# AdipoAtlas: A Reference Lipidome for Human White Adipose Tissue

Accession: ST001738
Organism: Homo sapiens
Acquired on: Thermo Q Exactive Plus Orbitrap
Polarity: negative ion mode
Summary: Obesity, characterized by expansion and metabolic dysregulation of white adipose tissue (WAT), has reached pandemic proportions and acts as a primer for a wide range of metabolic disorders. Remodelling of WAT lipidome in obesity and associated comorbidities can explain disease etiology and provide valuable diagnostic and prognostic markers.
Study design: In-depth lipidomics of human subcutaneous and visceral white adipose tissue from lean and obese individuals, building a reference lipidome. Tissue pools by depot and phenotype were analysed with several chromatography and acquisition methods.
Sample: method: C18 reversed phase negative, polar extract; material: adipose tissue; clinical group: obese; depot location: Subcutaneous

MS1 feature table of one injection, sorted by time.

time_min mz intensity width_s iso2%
9.14 329.249 2.0e5 9 -
9.16 232.915 1.5e5 89 -
9.21 299.259 7.7e4 10 -
9.22 305.249 1.1e5 11 -
9.23 313.238 5.1e4 12 -
9.23 380.863 4.0e4 77 -
9.25 539.102 5.3e4 9 -
9.25 541.099 4.4e4 5 -
9.27 312.875 5.1e4 192 -
9.28 509.190 6.8e4 9 -
9.30 560.886 5.3e4 70 -
9.31 506.861 4.7e4 40 -
9.32 588.898 1.6e5 73 -
9.32 644.851 9.6e4 71 -
9.32 598.855 6.8e4 67 -
9.33 470.366 1.0e5 10 -
9.33 443.349 7.8e4 11 -
9.33 387.248 4.9e4 10 -
9.34 394.892 1.0e5 78 -
9.34 173.926 7.3e4 76 -
9.35 158.978 8.7e5 9 -
9.35 418.327 7.6e5 9 -
9.35 417.333 5.6e5 9 34
9.35 530.867 7.5e4 74 -
9.35 134.865 1.2e6 18 -
9.35 712.839 5.5e4 40 -
9.37 453.926 4.1e4 75 -
9.37 780.826 3.9e4 36 -
9.38 521.329 4.0e4 8 -
9.39 341.306 2.7e5 10 -
9.41 402.885 5.8e4 74 -
9.42 243.947 7.2e4 82 -
9.42 227.967 6.4e4 82 -
9.42 328.904 5.8e4 76 -
9.43 166.924 9.9e4 431 -
9.43 666.842 4.2e4 62 -
9.43 531.883 3.8e4 35 -
9.44 452.923 3.8e5 78 -
9.44 405.268 1.3e5 8 -
9.44 288.937 1.2e5 55 -
9.44 572.852 8.4e4 70 -
9.44 718.856 7.5e4 64 -
9.44 492.899 6.6e4 74 -
9.44 438.874 4.6e4 75 -
9.44 409.294 3.8e4 9 -
9.44 628.874 3.7e4 62 -
9.45 446.906 5.0e5 76 -
9.45 508.876 1.9e5 74 52
9.45 395.908 5.1e4 75 -
9.45 786.843 4.1e4 34 -
9.45 656.825 4.0e4 49 -
9.47 226.966 4.4e5 86 -
9.47 363.942 4.4e4 59 -
9.47 378.918 9.0e5 79 -
9.47 310.931 8.0e5 30 -
9.47 514.893 4.0e5 74 -
9.47 582.881 2.3e5 73 -
9.47 440.889 2.3e5 74 -
9.47 368.890 1.9e5 76 -
9.47 650.868 1.3e5 70 -
9.47 504.864 1.1e5 74 -
9.47 578.869 7.0e4 74 -
9.47 464.315 7.0e4 13 -
9.47 604.872 4.7e4 66 -
9.47 566.903 4.7e4 67 -
9.47 552.367 4.1e4 18 -
9.47 246.936 4.0e4 83 -
9.48 102.957 3.7e5 216 -
9.48 294.953 2.6e5 77 -
9.48 468.897 7.8e4 75 -
9.48 216.937 6.6e4 76 -
9.48 333.898 3.9e4 74 -
9.50 401.925 4.4e4 77 -
9.52 646.857 3.8e4 56 -
9.53 259.934 5.9e4 79 -
9.54 364.938 5.0e4 74 -
9.54 302.899 5.8e4 79 -
9.54 265.951 4.9e4 75 -
9.54 566.834 4.0e4 29 -
9.55 300.902 1.5e5 82 -
9.55 436.877 1.3e5 76 -
9.55 333.938 7.3e4 77 -
9.56 452.346 9.7e4 10 -
9.56 284.925 4.3e4 75 -
9.58 157.012 8.7e4 297 -
9.58 215.868 5.7e4 73 -
9.58 154.919 5.3e4 214 -
9.58 444.891 4.8e4 61 -
9.59 306.919 2.9e5 83 -
9.59 374.906 1.6e5 79 -
9.59 308.916 1.0e5 81 -
9.59 197.963 5.9e4 80 -
9.60 298.887 4.8e4 77 -
9.60 463.896 4.6e4 53 -
9.60 317.951 6.9e4 80 -
9.61 430.928 8.8e4 75 -
9.61 396.891 6.8e4 75 -
9.61 498.916 6.1e4 73 -
9.61 243.953 4.5e4 34 -
9.61 512.878 4.1e4 56 -
9.62 451.343 3.2e5 10 -
9.62 304.914 2.5e5 80 -
9.62 296.890 7.0e4 78 -
9.62 356.924 6.4e4 75 -
9.62 656.885 6.3e4 52 -
9.63 238.932 3.0e5 88 32
9.63 520.910 2.4e5 75 -
9.63 576.864 1.6e5 72 -
9.63 288.936 1.2e5 21 -
9.63 640.839 5.5e4 39 -
9.65 228.963 6.6e4 81 -
9.65 376.904 5.7e4 78 -
9.65 498.847 4.1e4 72 -
9.66 226.963 8.5e4 376 -
9.67 424.912 7.7e4 74 -
9.67 379.922 6.6e4 76 -
9.67 515.897 4.3e4 72 -
9.67 430.860 3.9e4 63 -
9.67 234.912 5.3e4 81 -
9.68 311.934 5.4e4 82 -
9.68 364.878 3.9e4 65 -
9.69 362.941 3.0e5 75 -
9.69 520.849 6.1e4 76 -
9.69 588.837 4.6e4 74 -
9.69 296.951 4.0e4 76 -
9.70 536.884 6.5e4 75 -
9.73 108.935 1.9e5 390 -
9.73 352.912 6.7e4 74 -
9.73 372.901 1.6e5 77 -
9.73 167.837 6.6e4 36 -
9.73 169.833 5.3e4 35 -
9.73 385.939 4.6e4 79 -
9.73 228.903 4.6e4 77 -
9.74 442.894 1.4e5 79 -
9.74 462.880 7.5e4 76 -
9.74 148.950 6.2e4 78 -
9.74 327.921 4.3e4 75 -
9.76 134.866 4.5e5 11 -
9.76 370.887 7.0e4 76 -
9.77 170.833 5.5e4 38 -
9.79 305.249 7.9e4 9 -
9.79 239.949 4.7e4 36 -
9.81 544.295 6.2e4 10 -
9.82 372.312 6.8e4 10 -
9.83 408.320 1.9e5 10 -
9.84 543.292 2.1e5 9 -
9.84 533.263 4.3e4 9 35
9.84 673.249 4.0e4 10 -
9.84 605.262 4.0e4 8 -
9.85 611.279 1.0e5 10 -
9.85 294.103 5.3e4 9 -
9.85 139.040 5.1e4 11 -
9.86 421.245 2.8e5 11 -
9.86 475.304 1.9e5 10 -
9.86 256.955 7.4e4 73 -
9.86 679.266 5.9e4 9 -
9.87 407.317 6.8e5 10 -
9.87 331.264 2.3e5 10 -
9.90 422.249 7.0e4 11 -
9.96 384.161 1.1e5 9 -
9.96 725.128 4.3e4 10 -
9.97 519.143 1.3e5 11 78
9.99 389.213 9.0e4 8 -
9.99 467.338 6.9e4 9 -
10.01 437.201 8.7e4 9 -
10.02 385.191 1.0e5 9 -
10.02 521.166 1.0e5 9 -
10.02 323.220 7.3e4 9 -
10.02 417.207 5.9e4 10 -
10.02 459.195 3.9e4 7 -
10.03 453.178 1.3e5 9 -
10.03 589.153 1.1e5 10 -
10.03 594.396 1.1e5 6 -
10.03 657.141 6.9e4 9 -
10.03 369.213 5.7e4 8 -
10.03 559.295 5.6e4 12 -
10.03 374.132 4.9e4 9 -
10.03 117.919 4.4e4 28 -
10.03 573.175 3.8e4 11 -
10.04 505.188 3.7e4 8 -
10.05 355.158 7.0e4 9 -
10.05 100.933 7.7e5 10 -
10.05 437.240 1.6e5 9 12
10.07 313.078 7.9e4 9 -
10.07 620.411 4.5e4 7 -
10.08 255.233 5.3e5 13 -
10.08 165.041 4.0e4 7 -
10.09 180.912 4.1e4 35 -
10.11 100.933 8.4e5 4 -
10.11 602.373 6.2e5 15 8
10.11 488.376 1.5e5 4 -
10.11 600.378 4.0e4 7 -
10.11 488.368 6.3e4 10 -
10.11 131.035 4.9e4 33 -
10.12 557.386 1.4e5 12 -
10.13 159.975 2.0e5 14 -
10.13 525.313 5.9e4 9 -
10.14 171.066 6.6e4 48 -
10.14 560.326 6.1e4 10 -
10.15 506.389 8.2e5 10 -
10.15 108.935 2.3e5 5 -
10.15 558.359 8.6e4 8 -
10.15 137.024 8.0e4 20 -
10.15 540.357 7.1e4 9 -
10.15 531.382 6.6e4 9 -
10.15 429.179 6.3e4 11 -
10.15 851.419 4.5e4 12 -
10.15 536.169 4.0e4 12 -
10.16 468.386 5.4e5 10 -
10.16 556.383 3.9e5 13 -
10.16 159.975 2.3e5 13 -
10.16 482.371 1.3e5 9 -
10.16 122.101 8.5e4 8 -
10.16 587.313 6.4e4 11 -
10.16 299.259 5.5e4 17 -
10.16 938.698 5.2e4 7 -
10.16 485.395 5.0e4 4 -
10.16 391.174 4.3e4 4 -
10.16 509.384 4.0e4 17 -
10.16 892.776 3.7e4 9 -
10.17 116.928 5.2e5 4 -
10.17 449.364 4.1e4 8 -
10.17 131.071 3.8e4 19 -
10.18 724.646 1.2e5 10 -
10.18 159.939 8.7e4 20 -
10.18 550.317 4.6e4 8 -
10.18 411.206 3.4e5 13 -
10.18 231.931 2.0e5 23 -
10.18 327.254 1.6e5 10 -
10.18 469.390 1.4e5 10 -
10.18 293.176 8.9e4 27 -
10.18 117.019 7.7e4 24 -
10.18 160.974 6.0e4 25 -
10.18 102.932 4.6e4 17 -
10.18 350.239 3.9e4 13 -
10.19 160.935 3.3e5 21 -
10.19 893.773 2.4e5 7 23
10.19 488.377 2.3e5 7 -
10.19 146.961 2.1e5 887 -
10.19 615.169 1.7e5 17 -
10.19 101.934 1.4e5 23 -
10.19 467.390 1.2e5 9 -
10.19 468.182 6.3e4 9 -
10.19 187.097 5.9e4 35 -
10.19 113.926 5.1e4 28 -
10.19 527.406 4.8e4 10 -
10.19 909.745 4.7e4 9 -
10.19 161.935 4.4e4 16 -
10.19 128.959 4.4e4 24 -
10.19 630.327 3.7e4 11 -
10.20 504.363 1.8e5 8 33
10.20 646.427 1.4e5 10 16
10.20 283.255 7.7e4 10 -
10.20 531.204 6.6e4 14 -
10.20 478.348 6.5e4 8 -
10.20 689.173 5.6e4 13 -
10.20 503.367 5.0e4 9 -
10.20 582.881 4.4e4 3 -
10.20 582.404 4.2e4 11 -
10.20 463.379 4.1e4 5 -
10.21 100.933 1.0e6 10 -
10.21 116.928 5.5e5 9 -
10.21 547.181 2.0e5 15 -
10.21 395.229 1.5e5 13 24
10.21 463.216 1.5e5 12 11
10.21 349.236 1.4e5 14 -
10.21 381.174 1.1e5 11 -
10.21 187.942 9.1e4 22 -
10.21 412.210 9.0e4 11 -
10.21 536.373 8.2e4 10 -
10.21 683.156 7.5e4 18 -
10.21 621.186 7.2e4 12 -
10.21 541.307 4.2e4 8 -
10.22 400.147 8.8e4 12 33
10.22 485.211 8.0e4 13 -
10.22 616.172 5.8e4 16 -
10.22 478.388 5.6e4 3 -
10.22 783.431 4.4e4 10 -
10.22 794.609 4.0e4 9 -
10.23 417.223 1.6e5 11 -
10.23 164.947 1.0e5 378 -
10.23 493.335 4.0e4 21 -
10.24 379.147 5.6e4 13 -
10.24 479.194 2.4e5 14 -
10.24 156.981 9.7e4 29 -
10.24 389.176 8.7e4 10 -
10.25 444.369 4.5e5 9 5
10.25 434.341 1.0e5 7 30
10.25 443.223 6.5e4 15 -
10.25 599.191 5.9e4 18 -
10.25 488.381 5.6e4 2 -
10.25 226.918 4.6e4 47 -
10.25 418.227 4.3e4 5 -
10.25 715.444 3.9e4 11 -
10.28 553.198 7.8e4 15 -
10.28 204.124 5.5e4 26 -
10.29 440.374 8.3e4 9 -
10.29 415.228 8.2e4 13 -
10.29 559.295 7.6e4 8 -
10.29 472.176 4.0e4 11 -
10.35 751.143 6.2e4 15 -
10.36 410.177 9.5e4 12 -
10.37 497.308 1.1e5 9 -
10.37 172.958 5.8e4 7 -
10.39 498.311 3.8e4 9 -
10.70 310.931 8.0e5 27 -
10.72 316.948 1.0e6 36 -
10.72 246.936 3.8e4 110 -
10.74 407.317 1.2e5 9 -
10.78 465.304 4.3e5 9 5
10.78 425.306 1.2e5 10 -
10.78 533.292 6.4e4 10 -
10.78 451.343 4.3e4 10 -
10.82 326.904 4.1e4 109 -
10.83 134.865 1.2e6 2 -
10.83 316.948 1.1e6 7 -
10.83 310.931 8.3e5 8 -
10.83 947.589 6.5e4 7 -
10.83 296.951 5.0e4 107 -
10.86 134.865 1.2e6 9 -
10.87 459.327 7.5e4 10 -
10.87 328.904 4.6e4 107 -
10.87 498.848 4.4e4 73 -
10.89 164.927 2.8e5 338 -
10.90 256.955 7.7e4 105 -
10.94 259.934 6.6e4 107 -
10.94 206.973 4.4e5 106 -
10.95 235.926 8.5e4 91 -
10.96 316.948 1.2e6 11 -
10.96 560.886 6.9e4 90 -
10.96 396.891 6.4e4 105 -
10.96 531.883 4.3e4 99 -
10.97 178.978 5.2e5 111 -
10.97 354.909 4.1e4 105 -
10.99 134.865 1.1e6 6 -
11.01 372.901 1.6e5 108 -
11.03 404.882 3.9e4 72 -
11.04 304.914 2.4e5 110 -
11.04 154.919 5.5e4 155 -
11.05 170.833 5.6e4 85 -
11.05 264.934 5.1e4 282 -
11.05 380.863 3.9e4 112 -
11.06 316.948 1.1e6 3 -
11.06 310.931 8.7e5 21 -
11.07 308.916 1.2e5 109 -
11.10 158.978 6.6e5 15 -
11.10 539.359 5.5e4 8 -
11.11 302.899 6.4e4 108 -
11.12 134.865 1.2e6 8 -
11.19 566.834 4.4e4 88 -
11.20 502.412 1.2e5 10 -
11.20 492.383 4.2e4 9 -
11.22 134.865 1.1e6 6 -
11.22 443.248 4.5e4 11 -
11.24 503.415 3.7e4 10 -
11.25 310.931 8.4e5 4 -
11.27 296.890 7.9e4 108 -
11.29 298.887 5.5e4 89 -
11.31 327.921 5.1e4 107 -
11.32 134.866 4.3e5 5 -
11.33 216.937 7.2e4 89 -
11.33 463.896 4.2e4 90 -
11.34 173.926 6.5e4 105 -
11.36 215.868 5.2e4 83 -
11.37 158.978 6.5e5 21 -
11.37 284.925 5.0e4 94 -
11.38 225.897 4.7e4 82 -
11.39 364.938 5.8e4 106 -
11.39 169.833 4.9e4 25 -
11.40 572.852 1.0e5 103 -
11.42 175.969 3.7e4 77 -
11.43 479.320 8.6e4 11 -
11.44 442.894 1.7e5 108 -
11.44 504.865 1.4e5 103 -
11.45 129.976 3.3e5 88 -
11.45 510.881 1.4e5 105 -
11.45 394.892 9.7e4 108 -
11.45 119.947 9.5e4 114 -
11.45 265.951 6.7e4 107 -
11.45 666.842 5.1e4 78 -
11.45 236.759 5.0e4 66 -
11.45 134.865 1.1e6 4 -
11.46 234.761 1.3e5 69 -
11.47 370.887 8.0e4 105 -
11.47 509.331 4.6e4 11 -
11.48 228.903 5.3e4 109 -
11.49 232.764 1.8e5 69 -
11.52 230.766 1.6e5 87 -
11.53 134.865 1.1e6 5 -
11.53 232.915 1.6e5 115 -
11.53 402.885 6.9e4 105 -
11.54 158.978 6.6e5 6 -
11.54 395.908 5.9e4 93 -
11.54 364.878 4.4e4 66 -
11.55 243.953 5.7e4 58 -
11.57 288.937 1.2e5 107 -
11.57 376.904 7.7e4 109 -
11.58 506.861 4.9e4 75 -
11.58 469.913 4.5e4 104 -
11.59 134.865 1.2e6 4 -
